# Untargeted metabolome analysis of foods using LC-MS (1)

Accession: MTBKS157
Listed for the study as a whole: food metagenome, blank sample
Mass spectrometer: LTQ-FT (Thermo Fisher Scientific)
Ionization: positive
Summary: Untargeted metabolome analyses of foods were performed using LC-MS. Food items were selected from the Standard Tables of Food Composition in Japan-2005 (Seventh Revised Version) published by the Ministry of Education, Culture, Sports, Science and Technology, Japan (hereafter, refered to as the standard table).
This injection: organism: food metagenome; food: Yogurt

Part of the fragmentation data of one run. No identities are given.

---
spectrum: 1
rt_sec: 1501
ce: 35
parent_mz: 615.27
mass: [470.3624, 498.1883, 506.9042, 516.2365, 517.3229, 527.4886, 571.3797, 572.4057, 597.4106, 598.3615]
abundance: [7, 6, 5, 100, 7, 5, 46, 5, 57, 7]

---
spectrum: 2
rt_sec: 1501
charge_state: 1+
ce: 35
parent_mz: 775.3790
mass: [524.2446, 525.4308, 541.3355, 542.3293, 543.3735, 559.2741, 560.2609, 561.3965, 587.3703, 759.4366]
abundance: [15, 17, 36, 86, 62, 45, 100, 68, 19, 31]

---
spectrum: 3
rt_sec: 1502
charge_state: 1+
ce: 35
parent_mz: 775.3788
mass: [345.2734, 470.1602, 490.2347, 513.3040, 523.2711, 531.3370, 541.2850, 559.2711, 561.3310, 757.3201]
abundance: [3, 3, 7, 5, 14, 9, 86, 100, 12, 8]

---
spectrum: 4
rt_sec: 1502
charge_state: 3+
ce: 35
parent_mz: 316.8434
mass: [129.0333, 156.8932, 294.8758, 295.6212, 301.2592, 391.3383, 396.9024, 400.2435, 409.3756, 643.5013]
abundance: [4, 7, 5, 3, 14, 3, 100, 3, 3, 3]

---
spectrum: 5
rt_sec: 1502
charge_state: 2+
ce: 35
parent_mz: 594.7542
mass: [347.1920, 357.9443, 376.1844, 448.3313, 545.8024, 559.2095, 560.3240, 576.3937, 577.4314, 887.4394]
abundance: [28, 6, 7, 65, 12, 14, 5, 100, 23, 5]

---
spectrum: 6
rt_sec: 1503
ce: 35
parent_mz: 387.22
mass: [187.1181, 337.8086, 353.9387, 365.0073, 369.2589, 375.8380, 378.0332]
abundance: [100, 1, 3, 3, 2, 2, 2]

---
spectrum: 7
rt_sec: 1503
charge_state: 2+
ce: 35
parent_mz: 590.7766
mass: [451.3963, 500.1968, 508.7623, 509.4244, 510.0728, 573.2933, 582.1341, 582.8991, 832.5732, 850.7613]
abundance: [14, 13, 27, 63, 27, 16, 100, 22, 23, 12]

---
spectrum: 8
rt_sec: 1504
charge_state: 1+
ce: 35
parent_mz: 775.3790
mass: [345.2068, 470.1459, 490.2904, 513.2566, 523.3878, 531.3613, 541.3160, 559.2731, 561.3636, 757.4298]
abundance: [4, 3, 5, 4, 18, 8, 88, 100, 12, 10]

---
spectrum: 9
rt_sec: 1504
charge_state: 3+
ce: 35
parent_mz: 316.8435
mass: [128.9733, 156.9698, 294.8170, 295.6974, 301.2403, 304.9914, 391.3605, 396.8945, 400.2587, 643.4757]
abundance: [5, 6, 5, 3, 15, 2, 4, 100, 4, 2]

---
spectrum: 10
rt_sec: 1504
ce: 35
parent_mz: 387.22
mass: [187.1169, 337.8859, 369.0630, 377.9256]
abundance: [100, 2, 1, 3]

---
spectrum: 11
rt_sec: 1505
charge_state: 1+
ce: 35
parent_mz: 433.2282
mass: [148.0262, 243.1649, 261.2928, 268.1689, 285.9924, 336.8614, 354.1737, 362.0401, 397.2830, 415.2940]
abundance: [5, 4, 73, 71, 27, 5, 3, 8, 10, 100]

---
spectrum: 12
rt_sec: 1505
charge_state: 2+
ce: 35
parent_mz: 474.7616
mass: [396.9607, 400.3627, 409.4762, 457.2138, 466.0022, 577.4617, 643.4601, 792.5282, 793.5719, 799.5681]
abundance: [100, 15, 20, 20, 44, 30, 34, 49, 14, 21]

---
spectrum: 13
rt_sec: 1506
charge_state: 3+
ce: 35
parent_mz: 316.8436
mass: [129.0020, 156.9217, 295.1012, 301.0397, 301.6792, 373.7968, 391.2886, 396.9030, 409.5124, 643.4099]
abundance: [5, 5, 5, 9, 6, 2, 3, 100, 3, 2]

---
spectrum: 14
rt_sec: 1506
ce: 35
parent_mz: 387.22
mass: [187.1367, 354.1596, 369.0767]
abundance: [100, 1, 1]

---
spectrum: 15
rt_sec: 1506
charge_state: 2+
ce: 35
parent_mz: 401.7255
mass: [244.1315, 299.2553, 378.3852, 392.9604, 504.2892, 559.4548, 560.3991, 602.2903, 603.4711, 656.4991]
abundance: [41, 67, 2, 20, 100, 96, 7, 4, 5, 9]

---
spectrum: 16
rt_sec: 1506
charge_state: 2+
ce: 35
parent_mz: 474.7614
mass: [397.0003, 457.5196, 465.7431, 466.4010, 577.4036, 643.4579, 710.5479, 728.6723, 792.5226, 799.6601]
abundance: [100, 42, 42, 29, 38, 44, 20, 21, 73, 27]

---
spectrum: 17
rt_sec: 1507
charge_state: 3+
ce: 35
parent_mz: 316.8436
mass: [129.0486, 156.9721, 295.1038, 295.7520, 301.2982, 302.1214, 311.0408, 391.4799, 396.9734, 400.4165]
abundance: [6, 7, 5, 5, 19, 4, 5, 3, 100, 4]

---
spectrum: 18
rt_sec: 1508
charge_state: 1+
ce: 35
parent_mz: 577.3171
mass: [425.1948, 442.2352, 443.2150, 444.2776, 460.3971, 461.2729, 462.2965, 524.2813, 542.2278, 560.3419]
abundance: [25, 15, 49, 11, 45, 100, 22, 7, 25, 35]

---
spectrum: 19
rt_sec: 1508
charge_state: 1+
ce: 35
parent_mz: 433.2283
mass: [223.2414, 261.2042, 268.0549, 286.0125, 362.2039, 371.3622, 387.0748, 390.9149, 397.0851, 415.2198]
abundance: [3, 100, 65, 20, 3, 2, 2, 3, 6, 73]

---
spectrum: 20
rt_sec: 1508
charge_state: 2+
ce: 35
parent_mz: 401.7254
mass: [147.0589, 244.2164, 299.2323, 366.8371, 393.2707, 395.3848, 504.3491, 505.4349, 559.4180, 656.6452]
abundance: [3, 37, 71, 3, 5, 3, 100, 6, 83, 6]

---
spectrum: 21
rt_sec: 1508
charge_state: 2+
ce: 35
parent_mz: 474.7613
mass: [396.9565, 453.4153, 457.4573, 466.1419, 577.3272, 643.5356, 705.8170, 729.4774, 792.5673, 793.6352]
abundance: [100, 26, 24, 84, 74, 67, 23, 22, 70, 32]

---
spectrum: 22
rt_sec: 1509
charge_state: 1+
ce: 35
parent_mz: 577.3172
mass: [425.3170, 426.1447, 443.1510, 444.3628, 460.1636, 461.1884, 462.3186, 542.3190, 560.3474, 561.4315]
abundance: [14, 8, 33, 14, 32, 100, 27, 21, 28, 8]

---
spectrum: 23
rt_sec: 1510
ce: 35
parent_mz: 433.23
mass: [148.0161, 223.1964, 249.1538, 261.1620, 267.9940, 285.9441, 296.2712, 397.1382, 406.3407, 415.2109]
abundance: [7, 5, 3, 100, 40, 7, 4, 6, 5, 52]

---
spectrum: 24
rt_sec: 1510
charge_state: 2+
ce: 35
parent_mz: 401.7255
mass: [146.9580, 244.2368, 281.1942, 299.1771, 384.5452, 392.8537, 504.2597, 505.1548, 559.4138, 656.5465]
abundance: [6, 47, 8, 86, 6, 12, 100, 6, 90, 13]

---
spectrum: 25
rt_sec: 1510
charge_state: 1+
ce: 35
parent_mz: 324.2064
mass: [212.1901, 268.1757, 306.0181]
abundance: [2, 100, 1]

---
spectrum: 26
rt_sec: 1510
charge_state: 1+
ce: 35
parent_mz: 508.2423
mass: [247.0984, 304.0351, 339.4199, 372.8802, 375.2127, 386.2257, 403.1776, 408.8797, 475.0999, 490.1841]
abundance: [4, 4, 1, 1, 17, 1, 100, 5, 2, 5]

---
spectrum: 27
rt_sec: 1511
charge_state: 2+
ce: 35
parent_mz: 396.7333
mass: [379.4856, 388.4160, 390.5018, 499.4914, 551.3979, 552.4132, 628.6930, 646.3876, 664.4596, 665.4902]
abundance: [4, 100, 3, 2, 16, 3, 3, 3, 17, 6]

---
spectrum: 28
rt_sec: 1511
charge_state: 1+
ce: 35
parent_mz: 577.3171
mass: [424.3426, 425.2111, 442.3380, 443.2094, 444.2583, 460.2885, 461.2331, 462.2953, 542.2617, 560.3329]
abundance: [9, 19, 18, 42, 18, 39, 100, 21, 23, 27]

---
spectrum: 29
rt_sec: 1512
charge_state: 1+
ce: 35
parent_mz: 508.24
mass: [166.0942, 229.9297, 247.0727, 304.2329, 332.1046, 375.2130, 403.2551, 408.9942, 444.3753, 490.3663]
abundance: [3, 2, 5, 6, 1, 13, 100, 2, 2, 9]

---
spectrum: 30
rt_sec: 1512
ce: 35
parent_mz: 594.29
mass: [218.8399, 347.2065, 376.3441, 430.3599, 448.3243, 552.6390, 558.0909, 559.3397, 575.7949, 576.4064]
abundance: [5, 9, 11, 9, 55, 5, 9, 4, 7, 100]

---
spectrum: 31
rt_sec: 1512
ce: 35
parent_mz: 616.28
mass: [470.3276, 498.4437, 516.2582, 517.3194, 558.9383, 567.5609, 571.4045, 572.4898, 597.3767, 598.3414]
abundance: [9, 12, 100, 22, 11, 17, 35, 11, 65, 19]

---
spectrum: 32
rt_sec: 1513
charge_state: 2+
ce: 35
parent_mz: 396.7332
mass: [128.9933, 371.2520, 379.6693, 388.4456, 518.5305, 551.3612, 552.3959, 646.4512, 664.3946, 665.4976]
abundance: [3, 2, 2, 100, 2, 15, 3, 2, 27, 8]

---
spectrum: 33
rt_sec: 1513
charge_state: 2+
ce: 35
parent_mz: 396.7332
mass: [129.0905, 371.1684, 379.5188, 388.4637, 389.3831, 499.3267, 551.3420, 552.3889, 664.4284, 665.5273]
abundance: [4, 2, 3, 100, 5, 2, 14, 5, 26, 10]

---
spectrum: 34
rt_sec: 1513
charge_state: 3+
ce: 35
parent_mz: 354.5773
mass: [310.2741, 343.3047, 348.8005, 377.1064, 409.4330, 410.1157, 459.1054, 466.2300, 467.5288, 475.4919]
abundance: [3, 5, 100, 3, 6, 3, 4, 19, 22, 6]

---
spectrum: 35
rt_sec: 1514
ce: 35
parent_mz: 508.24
mass: [166.1914, 247.0598, 304.0984, 339.2318, 375.1826, 385.2190, 386.0429, 403.1621, 409.2516, 490.2980]
abundance: [3, 7, 6, 2, 19, 1, 2, 100, 3, 8]

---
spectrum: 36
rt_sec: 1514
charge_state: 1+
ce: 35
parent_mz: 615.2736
mass: [498.5121, 516.2791, 517.3146, 559.1783, 567.5839, 571.3907, 572.4127, 597.3035, 598.3483, 599.4565]
abundance: [12, 100, 21, 10, 19, 49, 16, 60, 25, 9]

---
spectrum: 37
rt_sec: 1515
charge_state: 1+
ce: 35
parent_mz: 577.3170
mass: [371.1660, 424.1657, 425.1689, 442.1467, 443.2239, 460.2289, 461.2864, 541.2742, 542.3312, 559.3471]
abundance: [7, 18, 5, 45, 11, 100, 19, 11, 5, 18]

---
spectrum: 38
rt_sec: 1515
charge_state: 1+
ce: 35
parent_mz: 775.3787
mass: [523.3291, 524.3834, 531.2915, 541.2854, 542.3163, 559.2473, 560.3331, 561.3752, 562.3785, 757.4979]
abundance: [13, 11, 8, 89, 38, 100, 49, 18, 6, 10]

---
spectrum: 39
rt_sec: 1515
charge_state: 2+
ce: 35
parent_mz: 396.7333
mass: [129.0420, 379.5857, 388.4388, 422.3094, 551.3408, 552.4815, 628.6931, 646.5504, 664.4239, 665.4473]
abundance: [4, 2, 100, 2, 15, 3, 2, 2, 28, 6]

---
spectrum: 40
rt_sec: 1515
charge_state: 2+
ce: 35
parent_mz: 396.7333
mass: [129.0778, 294.1647, 379.7290, 388.4332, 389.3578, 551.4542, 552.3879, 628.4018, 664.4069, 665.4260]
abundance: [4, 2, 3, 100, 7, 17, 4, 2, 30, 8]

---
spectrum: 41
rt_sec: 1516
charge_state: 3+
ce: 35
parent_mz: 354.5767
mass: [337.1600, 343.1653, 348.8105, 377.1699, 409.3739, 410.0047, 458.4736, 466.2129, 467.5100, 475.1105]
abundance: [4, 5, 100, 4, 6, 5, 4, 22, 23, 9]

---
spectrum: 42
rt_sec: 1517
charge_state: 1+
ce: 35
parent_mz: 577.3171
mass: [371.1441, 389.1738, 424.1996, 425.2080, 442.1809, 443.3082, 460.2242, 461.2211, 541.3233, 559.3160]
abundance: [7, 6, 18, 9, 44, 12, 100, 27, 14, 20]

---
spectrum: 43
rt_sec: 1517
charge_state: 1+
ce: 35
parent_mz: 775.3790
mass: [490.2282, 523.2691, 524.3439, 541.3118, 542.2913, 559.2588, 560.2685, 561.2869, 757.4216, 758.3977]
abundance: [6, 17, 7, 79, 31, 100, 34, 14, 10, 6]

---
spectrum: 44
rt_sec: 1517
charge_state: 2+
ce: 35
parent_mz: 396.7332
mass: [129.0164, 294.2850, 388.4745, 389.3600, 551.3766, 552.3658, 628.4603, 646.5052, 664.4411, 665.4540]
abundance: [3, 2, 100, 6, 15, 5, 3, 2, 28, 8]

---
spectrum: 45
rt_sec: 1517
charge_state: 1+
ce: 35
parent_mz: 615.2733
mass: [470.2162, 472.3863, 498.3498, 516.1989, 517.3309, 571.3659, 572.4032, 581.4073, 597.3096, 598.4301]
abundance: [6, 7, 12, 100, 32, 37, 10, 6, 69, 17]

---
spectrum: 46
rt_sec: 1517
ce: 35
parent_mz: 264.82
mass: [120.0229, 128.9351, 130.0456, 146.0451, 146.9831, 172.0683, 186.0162, 242.1994, 253.2371, 258.7438]
abundance: [7, 21, 7, 10, 8, 33, 67, 40, 100, 37]

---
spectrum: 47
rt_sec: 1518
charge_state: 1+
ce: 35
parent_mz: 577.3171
mass: [371.1624, 424.2277, 425.2964, 442.1735, 443.2050, 460.1915, 461.2386, 541.3013, 559.2812, 560.3898]
abundance: [5, 17, 6, 41, 10, 100, 21, 15, 20, 6]

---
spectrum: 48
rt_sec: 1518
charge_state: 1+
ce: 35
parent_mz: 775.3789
mass: [345.1441, 523.2925, 524.2499, 541.3239, 542.3634, 559.2923, 560.3196, 561.3419, 562.4488, 757.5130]
abundance: [5, 11, 9, 83, 44, 100, 41, 13, 5, 8]

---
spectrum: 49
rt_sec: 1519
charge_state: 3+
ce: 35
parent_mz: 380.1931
mass: [343.3276, 349.0648, 358.6075, 364.3879, 365.1618, 368.9033, 446.9766, 495.3400, 495.9600, 504.3578]
abundance: [27, 52, 33, 93, 22, 44, 40, 100, 43, 19]

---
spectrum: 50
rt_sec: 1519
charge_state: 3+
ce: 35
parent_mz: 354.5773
mass: [343.3174, 348.8057, 349.5786, 376.7914, 409.5244, 418.5290, 458.5865, 466.2004, 467.5662, 475.1414]
abundance: [4, 100, 3, 2, 11, 3, 4, 16, 20, 8]

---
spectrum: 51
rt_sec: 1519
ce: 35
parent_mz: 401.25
mass: [173.0922, 174.0063, 200.9982, 244.0870, 358.3876, 371.4024, 373.8797, 383.7313, 391.6930, 395.4193]
abundance: [96, 6, 30, 10, 7, 8, 12, 6, 13, 100]

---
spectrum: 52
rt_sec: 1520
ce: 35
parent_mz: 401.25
mass: [173.0722, 201.0130, 299.1801, 328.8952, 371.2109, 378.7465, 383.7625, 391.9875, 392.6672, 395.4831]
abundance: [100, 57, 11, 7, 6, 8, 21, 13, 8, 98]

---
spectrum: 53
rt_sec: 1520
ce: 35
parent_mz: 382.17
mass: [201.1518, 202.1682, 220.1758, 229.0874, 335.1230, 365.3820, 366.0625, 370.1078, 373.2282, 373.9574]
abundance: [2, 3, 100, 3, 1, 5, 2, 2, 5, 1]

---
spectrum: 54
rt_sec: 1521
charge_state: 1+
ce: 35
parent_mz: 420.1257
mass: [258.0999, 299.7985, 303.0961, 360.7571, 378.3609, 387.1418, 392.1623, 401.1060, 404.7539, 410.9921]
abundance: [16, 18, 18, 24, 14, 30, 26, 11, 100, 18]

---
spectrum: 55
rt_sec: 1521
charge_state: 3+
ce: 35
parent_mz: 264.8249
mass: [171.9910, 186.1170, 242.2534, 243.6656, 249.6546, 253.0668, 294.1610, 379.3164, 388.3134, 422.3872]
abundance: [18, 36, 18, 38, 100, 48, 20, 59, 71, 61]

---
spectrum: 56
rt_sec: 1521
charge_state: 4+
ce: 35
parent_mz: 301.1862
mass: [173.0489, 200.9968, 285.2968, 288.4546, 292.2818, 292.8970, 328.9156, 334.7831, 358.4019, 372.5291]
abundance: [8, 3, 1, 1, 6, 3, 5, 100, 1, 14]

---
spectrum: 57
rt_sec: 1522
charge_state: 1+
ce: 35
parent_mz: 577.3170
mass: [361.1237, 371.2486, 389.0939, 424.1605, 432.2842, 442.1825, 460.2636, 523.2950, 541.2999, 559.2942]
abundance: [4, 5, 6, 24, 8, 54, 100, 5, 18, 21]

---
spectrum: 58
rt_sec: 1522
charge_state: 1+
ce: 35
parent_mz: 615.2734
mass: [415.1882, 470.3143, 472.3474, 498.4162, 516.2829, 527.4818, 553.3389, 571.3923, 585.4646, 597.4423]
abundance: [4, 8, 3, 10, 100, 4, 3, 54, 4, 50]

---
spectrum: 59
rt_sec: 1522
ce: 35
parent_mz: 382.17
mass: [201.1021, 202.1223, 220.1497, 229.0061, 365.1155, 366.0722, 367.0815, 369.6920, 373.2303, 375.8256]
abundance: [1, 4, 100, 2, 3, 2, 1, 2, 2, 2]

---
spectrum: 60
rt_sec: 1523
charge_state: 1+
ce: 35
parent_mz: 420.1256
mass: [184.0695, 200.9903, 292.3210, 304.3050, 349.1219, 356.9293, 379.4263, 392.0792, 395.7221, 411.2786]
abundance: [18, 18, 75, 37, 61, 38, 48, 69, 72, 100]

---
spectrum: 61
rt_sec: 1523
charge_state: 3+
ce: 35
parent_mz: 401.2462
mass: [173.0900, 201.0328, 389.6995, 395.5526, 492.7390, 501.5854, 502.4619, 504.1690, 527.9921, 557.9271]
abundance: [6, 3, 6, 5, 7, 100, 2, 1, 2, 1]

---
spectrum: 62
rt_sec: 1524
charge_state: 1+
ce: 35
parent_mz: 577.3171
mass: [361.1857, 371.1085, 389.2116, 424.1558, 432.2554, 442.2446, 460.2422, 523.2220, 541.3539, 559.3881]
abundance: [4, 6, 6, 26, 7, 48, 100, 5, 18, 22]

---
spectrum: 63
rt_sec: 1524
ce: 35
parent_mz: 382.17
mass: [201.1927, 202.1737, 220.0731, 229.0047, 364.6515, 365.8368, 373.2270]
abundance: [2, 3, 100, 3, 1, 3, 3]

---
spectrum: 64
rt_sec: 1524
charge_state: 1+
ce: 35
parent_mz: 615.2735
mass: [346.9742, 470.3879, 498.1854, 516.2595, 571.4030, 572.5256, 578.9371, 585.4398, 597.4626, 598.4561]
abundance: [3, 4, 12, 100, 48, 3, 3, 4, 55, 4]

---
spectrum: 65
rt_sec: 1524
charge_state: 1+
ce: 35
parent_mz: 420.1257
mass: [277.1193, 292.8419, 303.0927, 349.3236, 370.4427, 395.2332, 399.3208, 405.3934, 411.3500, 412.0912]
abundance: [13, 13, 13, 52, 31, 15, 19, 100, 53, 70]

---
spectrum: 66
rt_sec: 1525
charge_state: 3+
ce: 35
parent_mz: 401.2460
mass: [173.1049, 200.9808, 299.3303, 389.6559, 395.4935, 492.9511, 501.6111, 502.5595, 504.2309, 559.4045]
abundance: [7, 3, 3, 3, 10, 7, 100, 9, 6, 6]

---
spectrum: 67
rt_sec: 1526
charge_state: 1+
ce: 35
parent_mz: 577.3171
mass: [343.1436, 371.2640, 389.1037, 424.2181, 432.2852, 442.1490, 460.2374, 523.3444, 541.4020, 559.3662]
abundance: [4, 7, 5, 26, 6, 47, 100, 5, 19, 22]

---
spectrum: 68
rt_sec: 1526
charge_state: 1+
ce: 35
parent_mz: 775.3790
mass: [490.2987, 513.3016, 523.3425, 531.3414, 541.2930, 559.2752, 561.3597, 656.4839, 739.3502, 757.3358]
abundance: [4, 5, 20, 8, 90, 100, 15, 3, 3, 11]

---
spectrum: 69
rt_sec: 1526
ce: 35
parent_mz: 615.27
mass: [470.3851, 472.3992, 498.2784, 516.2394, 517.2661, 527.4097, 560.5782, 571.3674, 597.4135, 598.4767]
abundance: [6, 5, 14, 100, 8, 4, 4, 49, 56, 5]

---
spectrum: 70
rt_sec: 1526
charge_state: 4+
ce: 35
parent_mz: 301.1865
mass: [173.0588, 201.0611, 280.9009, 292.5633, 328.9674, 334.8106, 352.8365, 372.3803, 373.0033, 375.7693]
abundance: [7, 5, 2, 7, 4, 100, 2, 11, 5, 2]

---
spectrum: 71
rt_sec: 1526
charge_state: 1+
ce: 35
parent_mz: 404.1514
mass: [153.1155, 224.1023, 242.0842, 287.2189, 288.0779, 313.6617, 333.0268, 333.9431, 368.2379, 392.0615]
abundance: [2, 3, 20, 100, 6, 1, 78, 5, 1, 1]

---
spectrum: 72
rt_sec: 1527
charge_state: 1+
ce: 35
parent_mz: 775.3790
mass: [470.1419, 490.3301, 513.2977, 515.2485, 523.3328, 531.2853, 541.3132, 559.2855, 561.2991, 757.4838]
abundance: [3, 4, 4, 2, 15, 8, 88, 100, 14, 11]

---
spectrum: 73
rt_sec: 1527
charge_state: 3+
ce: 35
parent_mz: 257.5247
mass: [199.1271, 251.8002, 263.7805, 272.8976, 320.3558, 320.9783, 321.8171, 322.4399, 329.4586, 511.4460]
abundance: [3, 16, 8, 11, 31, 8, 3, 3, 100, 5]

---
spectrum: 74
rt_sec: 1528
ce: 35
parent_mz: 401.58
mass: [173.1084, 201.0845, 244.2109, 299.2578, 358.8371, 379.8391, 384.1055, 392.9020, 395.4753, 396.3317]
abundance: [69, 33, 36, 69, 6, 5, 11, 9, 100, 10]

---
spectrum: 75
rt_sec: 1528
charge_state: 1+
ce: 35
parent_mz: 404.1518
mass: [224.1270, 242.1338, 271.1642, 287.1911, 288.1559, 315.2902, 332.3245, 333.1920, 334.2170, 376.3855]
abundance: [4, 19, 2, 100, 3, 2, 7, 68, 2, 1]

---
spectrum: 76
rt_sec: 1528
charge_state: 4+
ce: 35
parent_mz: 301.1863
mass: [173.0486, 200.9897, 281.0280, 292.3740, 328.9702, 334.8108, 352.3243, 358.4169, 366.7253, 372.4853]
abundance: [9, 5, 2, 6, 7, 100, 3, 2, 2, 14]

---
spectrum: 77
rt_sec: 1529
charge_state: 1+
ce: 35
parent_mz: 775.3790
mass: [490.2931, 513.2478, 514.3489, 523.3057, 531.4355, 541.2890, 559.3687, 561.3243, 656.3989, 757.4326]
abundance: [6, 4, 3, 20, 7, 95, 100, 12, 3, 11]

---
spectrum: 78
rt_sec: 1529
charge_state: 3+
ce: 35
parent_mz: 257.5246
mass: [85.9691, 199.1011, 251.6428, 263.8375, 272.8721, 320.4894, 321.6992, 322.3953, 329.4426, 511.4782]
abundance: [5, 4, 23, 11, 16, 54, 10, 4, 100, 7]

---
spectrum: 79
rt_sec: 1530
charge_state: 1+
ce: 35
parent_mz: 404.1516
mass: [153.0028, 224.1535, 242.2117, 243.1479, 287.1275, 288.1465, 315.2319, 332.1313, 333.1488, 334.1577]
abundance: [3, 7, 19, 2, 100, 6, 3, 4, 73, 5]

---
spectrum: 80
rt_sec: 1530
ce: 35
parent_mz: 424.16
mass: [276.1526, 297.1049, 346.2973, 366.3966, 375.2598, 375.8900, 387.2195, 404.2796, 405.3217, 415.2995]
abundance: [2, 1, 5, 21, 100, 12, 2, 20, 1, 29]

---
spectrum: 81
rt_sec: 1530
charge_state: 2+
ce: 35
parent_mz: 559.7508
mass: [486.5040, 504.1234, 541.6067, 615.3340, 730.4022, 859.3963, 954.4219, 955.4761, 972.4665, 973.5281]
abundance: [18, 19, 15, 24, 16, 24, 23, 11, 100, 13]

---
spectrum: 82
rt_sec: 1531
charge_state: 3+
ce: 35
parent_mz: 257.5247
mass: [86.0280, 199.1146, 251.7089, 263.7032, 264.3756, 272.8835, 320.5160, 322.0085, 329.4695, 511.4750]
abundance: [3, 3, 18, 6, 4, 16, 52, 9, 100, 7]

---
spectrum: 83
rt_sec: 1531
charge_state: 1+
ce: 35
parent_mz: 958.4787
mass: [527.3145, 615.2861, 696.3743, 860.6527]
abundance: [100, 80, 51, 78]

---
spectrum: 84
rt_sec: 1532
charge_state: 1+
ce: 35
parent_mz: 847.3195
mass: [386.2992, 456.3343, 473.4116, 602.4651, 621.3904, 719.2434, 731.3871, 749.4979, 829.3981, 830.1268]
abundance: [2, 2, 4, 6, 6, 3, 5, 100, 2, 2]

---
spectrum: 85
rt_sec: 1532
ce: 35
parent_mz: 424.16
mass: [148.0710, 328.2856, 346.2520, 366.3395, 375.2840, 391.7852, 404.3412, 406.4177, 415.1697, 415.7850]
abundance: [2, 2, 4, 21, 100, 2, 20, 2, 18, 6]

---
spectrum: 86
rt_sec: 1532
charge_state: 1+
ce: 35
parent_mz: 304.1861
mass: [187.0994, 215.0626, 262.9890, 286.0819, 294.7710]
abundance: [8, 100, 1, 2, 1]

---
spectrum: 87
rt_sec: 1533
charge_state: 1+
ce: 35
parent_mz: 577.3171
mass: [425.2112, 426.2373, 442.1550, 443.2060, 444.2825, 460.3120, 461.2645, 462.2408, 542.3567, 560.3198]
abundance: [19, 9, 14, 44, 15, 29, 100, 34, 13, 16]

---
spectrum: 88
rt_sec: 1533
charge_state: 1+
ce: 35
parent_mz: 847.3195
mass: [404.2012, 473.4106, 584.2997, 602.2966, 604.4195, 700.2133, 731.3831, 749.4848, 782.0623, 829.3005]
abundance: [1, 8, 2, 7, 2, 3, 1, 100, 2, 5]

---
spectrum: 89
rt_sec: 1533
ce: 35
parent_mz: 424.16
mass: [148.0627, 346.1853, 366.4114, 375.2502, 390.7931, 401.1863, 404.3509, 406.3995, 415.1662, 415.8001]
abundance: [1, 3, 20, 100, 1, 2, 17, 6, 16, 3]

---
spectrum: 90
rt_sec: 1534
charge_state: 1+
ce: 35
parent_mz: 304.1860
mass: [187.1239, 214.9715, 262.9962, 285.7112, 286.8943]
abundance: [5, 100, 2, 1, 2]

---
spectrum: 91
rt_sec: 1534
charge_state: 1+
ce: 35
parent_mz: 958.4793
mass: [577.5616, 875.9888, 931.1858]
abundance: [28, 73, 100]

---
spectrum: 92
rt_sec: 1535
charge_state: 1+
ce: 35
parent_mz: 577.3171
mass: [425.1781, 442.2834, 443.2075, 444.2144, 460.2037, 461.2639, 462.3492, 542.3747, 560.3256, 561.3475]
abundance: [19, 13, 45, 12, 30, 100, 16, 14, 25, 8]

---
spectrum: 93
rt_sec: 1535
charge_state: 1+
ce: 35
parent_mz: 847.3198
mass: [473.2126, 602.5040, 621.3851, 700.2170, 719.2899, 731.5490, 732.3584, 749.5237, 829.4213, 830.4046]
abundance: [3, 5, 4, 4, 2, 4, 2, 100, 2, 2]

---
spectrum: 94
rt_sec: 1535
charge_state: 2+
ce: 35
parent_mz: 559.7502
mass: [389.2581, 486.6601, 504.2151, 541.7325, 615.3375, 734.3945, 859.3513, 954.2988, 955.3442, 972.4788]
abundance: [10, 18, 10, 23, 22, 9, 28, 22, 11, 100]

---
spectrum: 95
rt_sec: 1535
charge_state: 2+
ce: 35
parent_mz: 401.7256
mass: [173.0623, 200.9943, 244.1661, 299.3107, 389.5912, 395.4923, 501.6316, 502.5434, 504.3358, 559.3786]
abundance: [5, 5, 16, 31, 7, 14, 100, 9, 48, 35]

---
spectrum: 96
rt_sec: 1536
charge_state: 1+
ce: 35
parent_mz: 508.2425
mass: [166.0939, 229.8102, 246.9580, 304.1613, 375.2077, 403.2791, 413.0261, 444.1762, 477.6731, 490.2914]
abundance: [3, 4, 4, 11, 22, 100, 2, 3, 5, 12]

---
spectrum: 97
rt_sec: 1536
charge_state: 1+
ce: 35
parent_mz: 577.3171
mass: [424.2335, 425.1497, 442.1415, 443.1785, 444.1317, 460.3139, 461.2444, 462.3211, 542.3150, 560.2853]
abundance: [7, 17, 11, 41, 8, 32, 100, 20, 19, 28]

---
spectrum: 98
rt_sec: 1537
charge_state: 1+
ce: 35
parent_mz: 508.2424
mass: [165.9506, 304.1237, 331.9136, 375.2206, 403.1766, 409.0862, 418.1225, 490.2573]
abundance: [3, 2, 2, 21, 100, 2, 2, 10]

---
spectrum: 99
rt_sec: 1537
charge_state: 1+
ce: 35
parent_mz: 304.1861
mass: [187.2153, 215.0576, 263.0035, 263.9559, 294.6887]
abundance: [6, 100, 2, 1, 9]

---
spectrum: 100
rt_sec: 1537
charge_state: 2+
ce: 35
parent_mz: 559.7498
mass: [486.7150, 504.2384, 541.4776, 542.4626, 615.3553, 730.3843, 859.4880, 954.5433, 955.4190, 972.4375]
abundance: [12, 10, 10, 9, 31, 8, 24, 14, 8, 100]
